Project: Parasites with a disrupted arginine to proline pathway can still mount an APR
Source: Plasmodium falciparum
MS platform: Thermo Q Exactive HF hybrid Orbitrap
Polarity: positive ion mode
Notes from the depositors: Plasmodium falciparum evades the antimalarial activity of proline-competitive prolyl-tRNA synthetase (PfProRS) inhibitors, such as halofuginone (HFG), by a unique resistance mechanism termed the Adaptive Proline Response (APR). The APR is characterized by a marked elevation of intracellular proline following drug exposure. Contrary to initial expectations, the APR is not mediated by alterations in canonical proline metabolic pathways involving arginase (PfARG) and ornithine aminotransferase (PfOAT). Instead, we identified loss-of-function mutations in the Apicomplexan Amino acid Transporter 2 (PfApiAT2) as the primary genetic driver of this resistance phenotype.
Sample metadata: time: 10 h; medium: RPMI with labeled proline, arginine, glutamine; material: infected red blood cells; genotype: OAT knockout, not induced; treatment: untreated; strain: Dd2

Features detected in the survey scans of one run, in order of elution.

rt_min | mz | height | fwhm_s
1.98 | 295.117 | 1.7e6 | 3
1.98 | 107.086 | 1.4e6 | 1
1.98 | 108.059 | 5.5e5 | 3
1.99 | 103.802 | 9.6e5 | 3
1.99 | 133.065 | 8.3e5 | 3
1.99 | 100.076 | 2.8e6 | 1
2.01 | 226.180 | 2.9e6 | 4
2.01 | 228.196 | 2.2e6 | 4
2.01 | 244.190 | 1.5e6 | 4
2.01 | 404.219 | 8.5e5 | 3
2.01 | 208.170 | 4.9e5 | 4
2.01 | 428.384 | 6.5e5 | 4
2.01 | 409.174 | 5.2e5 | 3
2.02 | 209.154 | 5.0e5 | 5
2.02 | 247.227 | 7.9e5 | 3
2.02 | 420.347 | 5.4e5 | 3
2.03 | 192.138 | 3.0e6 | 3
2.03 | 432.249 | 1.5e6 | 4
2.04 | 399.321 | 3.0e6 | 4
2.04 | 283.050 | 8.6e5 | 4
2.04 | 354.336 | 7.9e5 | 3
2.04 | 284.294 | 7.2e5 | 3
2.05 | 74.096 | 1.3e6 | 5
2.05 | 237.992 | 1.4e6 | 4
2.05 | 223.976 | 9.0e5 | 4
2.05 | 266.000 | 5.8e5 | 4
2.05 | 390.313 | 5.6e5 | 3
2.05 | 282.030 | 4.9e5 | 4
2.05 | 444.379 | 4.3e5 | 3
2.06 | 501.989 | 9.3e5 | 3
2.06 | 256.118 | 9.0e5 | 3
2.06 | 429.190 | 2.6e6 | 3
2.06 | 350.326 | 5.0e5 | 3
2.06 | 446.217 | 2.5e6 | 3
2.06 | 717.613 | 1.2e6 | 3
2.06 | 352.320 | 1.2e6 | 4
2.06 | 474.248 | 8.1e5 | 2
2.06 | 338.092 | 7.7e5 | 4
2.06 | 224.092 | 6.1e5 | 4
2.06 | 228.232 | 6.1e5 | 3
2.06 | 327.264 | 4.6e5 | 3
2.07 | 196.170 | 3.0e6 | 28
2.07 | 102.128 | 2.0e6 | 8
2.07 | 445.185 | 1.5e6 | 3
2.07 | 277.201 | 1.0e6 | 2
2.07 | 249.206 | 1.0e6 | 2
2.07 | 171.138 | 9.0e5 | 2
2.07 | 294.227 | 8.5e5 | 2
2.07 | 336.310 | 7.0e5 | 2
2.07 | 319.284 | 5.3e5 | 2
2.07 | 256.263 | 4.8e5 | 3
2.08 | 100.076 | 3.3e6 | 12
2.08 | 462.212 | 1.5e6 | 3
2.08 | 109.101 | 8.9e5 | 4
2.09 | 291.253 | 1.4e6 | 2
2.09 | 308.279 | 1.1e6 | 2
2.09 | 225.148 | 6.1e5 | 4
2.09 | 357.069 | 5.2e5 | 3
2.09 | 183.113 | 5.0e5 | 2
2.09 | 221.138 | 4.2e5 | 2
2.09 | 123.081 | 1.9e6 | 6
2.09 | 235.190 | 6.4e5 | 2
2.09 | 279.180 | 6.2e5 | 2
2.09 | 233.175 | 6.0e5 | 2
2.09 | 141.091 | 5.9e5 | 5
2.09 | 169.086 | 5.6e5 | 4
2.09 | 413.300 | 5.2e5 | 2
2.09 | 199.181 | 3.5e6 | 2
2.09 | 172.170 | 1.3e6 | 2
2.09 | 336.326 | 8.8e5 | 2
2.09 | 101.060 | 8.7e5 | 2
2.09 | 415.316 | 8.2e5 | 2
2.09 | 293.195 | 8.1e5 | 2
2.09 | 235.154 | 6.4e5 | 2
2.09 | 394.352 | 5.7e5 | 2
2.09 | 380.336 | 5.4e5 | 2
2.09 | 476.264 | 5.2e5 | 2
2.09 | 438.378 | 5.1e5 | 2
2.09 | 689.281 | 4.2e5 | 2
2.10 | 315.133 | 3.2e6 | 3
2.10 | 255.113 | 3.1e6 | 3
2.10 | 279.093 | 2.4e6 | 2
2.10 | 448.233 | 2.4e6 | 2
2.10 | 195.088 | 2.0e6 | 7
2.10 | 297.133 | 1.8e6 | 5
2.10 | 183.078 | 1.7e6 | 2
2.10 | 361.139 | 1.1e6 | 2
2.10 | 97.065 | 9.0e5 | 8
2.10 | 282.279 | 7.4e5 | 2
2.10 | 345.144 | 7.2e5 | 2
2.10 | 377.170 | 6.9e5 | 2
2.10 | 183.102 | 6.8e5 | 8
2.10 | 298.274 | 6.4e5 | 2
2.10 | 424.363 | 5.4e5 | 2
2.10 | 375.154 | 5.2e5 | 2
2.10 | 324.289 | 5.2e5 | 2
2.10 | 181.026 | 3.8e6 | 3
2.10 | 244.191 | 3.5e6 | 2
2.10 | 326.305 | 3.5e6 | 2
2.10 | 301.118 | 3.5e6 | 2
2.10 | 163.133 | 3.3e6 | 3
2.10 | 431.206 | 2.1e6 | 2
2.10 | 333.144 | 2.0e6 | 2
2.10 | 198.053 | 1.8e6 | 2
2.10 | 214.180 | 1.6e6 | 2
2.10 | 115.076 | 8.5e5 | 3
2.10 | 575.503 | 7.4e5 | 3
2.10 | 95.085 | 7.3e5 | 5
2.10 | 155.107 | 7.2e5 | 5
2.10 | 107.070 | 6.8e5 | 2
2.10 | 153.077 | 6.5e5 | 14
2.10 | 193.159 | 5.9e5 | 2
2.10 | 211.169 | 5.9e5 | 2
2.10 | 212.164 | 5.9e5 | 2
2.10 | 316.284 | 5.8e5 | 2
2.10 | 329.149 | 5.7e5 | 3
2.10 | 121.101 | 5.3e5 | 4
2.10 | 230.102 | 5.1e5 | 2
2.10 | 256.227 | 4.7e5 | 2
2.10 | 377.045 | 4.6e5 | 2
2.10 | 137.096 | 4.6e5 | 7
2.10 | 343.187 | 4.5e5 | 2
2.10 | 209.117 | 4.5e5 | 3
2.10 | 296.258 | 4.4e5 | 2
2.10 | 89.060 | 4.4e5 | 3
2.10 | 139.075 | 4.3e5 | 7
2.10 | 212.092 | 4.2e5 | 4
2.10 | 302.268 | 4.2e5 | 2
2.11 | 172.133 | 1.1e6 | 5
2.11 | 577.519 | 1.0e6 | 3
2.11 | 171.149 | 1.0e6 | 12
2.11 | 603.535 | 2.3e6 | 2
2.11 | 601.519 | 1.3e6 | 3
2.11 | 360.060 | 1.0e6 | 2
2.11 | 713.066 | 9.3e5 | 11
2.11 | 444.056 | 8.5e5 | 11
2.11 | 715.063 | 6.8e5 | 11
2.11 | 599.503 | 6.6e5 | 2
2.11 | 242.211 | 6.6e5 | 2
2.11 | 638.571 | 5.7e5 | 3
2.11 | 153.091 | 4.9e5 | 10
2.11 | 217.107 | 4.8e5 | 3
2.11 | 612.555 | 4.4e5 | 3
2.11 | 385.346 | 4.1e5 | 4
2.12 | 147.931 | 1.9e6 | 3
2.12 | 188.958 | 1.8e6 | 2
2.12 | 149.931 | 1.8e6 | 3
2.12 | 190.957 | 1.7e6 | 2
2.12 | 313.273 | 1.1e6 | 3
2.12 | 211.133 | 9.7e5 | 8
2.12 | 446.053 | 8.4e5 | 12
2.12 | 711.069 | 6.8e5 | 11
2.12 | 499.057 | 5.4e5 | 11
2.12 | 448.050 | 4.9e5 | 13
2.13 | 339.289 | 9.6e5 | 3
2.13 | 637.305 | 4.6e5 | 3
2.13 | 250.988 | 1.9e6 | 3
2.13 | 207.159 | 1.2e6 | 6
2.13 | 728.169 | 1.1e6 | 5
2.13 | 118.065 | 8.2e5 | 22
2.14 | 158.027 | 1.7e6 | 8
2.14 | 216.085 | 9.8e5 | 11
2.14 | 141.000 | 6.5e5 | 8
2.15 | 198.185 | 3.6e6 | 4
2.15 | 179.041 | 4.4e5 | 13
2.18 | 497.060 | 4.7e5 | 12
2.18 | 285.047 | 4.6e5 | 11
2.19 | 338.050 | 1.2e6 | 14
2.19 | 336.053 | 6.1e5 | 14
2.20 | 207.159 | 8.9e5 | 6
2.22 | 100.076 | 2.6e6 | 1
2.23 | 198.185 | 3.5e6 | 2
2.24 | 340.047 | 9.2e5 | 14
2.24 | 163.133 | 9.1e5 | 10
2.25 | 196.170 | 2.6e6 | 2
2.25 | 187.225 | 5.7e5 | 7
2.28 | 100.076 | 3.0e6 | 2
2.28 | 181.026 | 5.6e5 | 8
2.30 | 207.159 | 4.6e5 | 12
2.30 | 100.076 | 2.9e6 | 2
2.33 | 100.076 | 2.9e6 | 2
2.33 | 196.170 | 2.8e6 | 6
2.36 | 100.076 | 3.0e6 | 3
2.37 | 74.096 | 7.0e5 | 9
2.38 | 196.170 | 2.9e6 | 1
2.39 | 460.269 | 4.8e5 | 8
2.40 | 196.170 | 2.9e6 | 1
2.41 | 163.133 | 7.6e5 | 2
2.43 | 100.076 | 3.1e6 | 6
2.43 | 163.133 | 7.6e5 | 3
2.44 | 197.173 | 4.5e5 | 118
2.46 | 250.988 | 3.3e6 | 24
2.46 | 196.170 | 3.0e6 | 4
2.47 | 201.233 | 8.6e5 | 8
2.48 | 100.076 | 2.9e6 | 2
2.48 | 196.170 | 3.0e6 | 1
2.48 | 74.096 | 7.6e5 | 6
2.49 | 195.088 | 3.1e6 | 8
2.50 | 153.077 | 1.0e6 | 7
2.51 | 301.118 | 1.7e6 | 4
